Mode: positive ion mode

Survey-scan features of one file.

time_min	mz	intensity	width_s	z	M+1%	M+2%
16.62	485.386	4.3e1	4	-	-	-
16.62	103.958	2.4e1	5	-	-	-
16.63	660.645	1.1e2	14	-	-	-
16.63	619.600	9.9e1	10	-	-	-
16.63	614.562	9.1e1	6	-	-	-
16.63	588.553	8.5e1	2	-	-	-
16.63	510.512	7.3e1	6	-	-	-
16.63	549.528	6.6e1	4	-	-	-
16.63	584.522	4.1e1	5	-	-	-
16.63	838.834	3.3e1	5	-	-	-
16.63	698.678	5.6e1	3	-	-	-
16.63	353.312	3.4e1	4	-	-	-
16.63	762.738	2.8e1	4	-	-	-
16.63	357.254	2.1e1	3	-	-	-
16.64	658.630	1.0e2	7	-	-	-
16.64	672.647	1.0e2	10	-	-	-
16.64	508.486	6.9e1	3	1	47	-
16.65	522.503	8.3e1	5	-	-	-
16.65	534.501	7.2e1	5	-	-	-
16.65	665.675	6.5e1	5	-	-	-
16.65	704.721	5.5e1	5	-	-	-
16.66	609.608	9.2e1	6	-	-	-
16.66	537.527	5.9e1	6	-	-	-
16.66	720.743	4.3e1	4	-	-	-
16.66	627.670	2.0e1	4	-	-	-
16.67	540.552	1.1e2	15	-	-	-
16.67	577.549	7.5e1	5	-	-	-
16.67	656.595	6.0e1	7	-	-	-
16.67	685.618	4.3e1	4	-	-	-
16.67	115.086	3.9e1	4	-	-	-
16.68	605.585	1.0e2	22	-	-	-
16.68	563.539	5.9e1	5	-	-	-
16.68	146.982	3.0e1	6	-	-	-
16.68	662.666	1.2e2	7	-	-	-
16.68	667.715	4.1e1	5	-	-	-
16.68	464.432	2.4e1	5	-	-	-
16.68	517.466	2.2e1	4	-	-	-
16.69	593.587	1.0e2	6	-	-	-
16.69	624.641	1.0e2	8	-	-	-
16.69	690.684	7.1e1	3	-	-	-
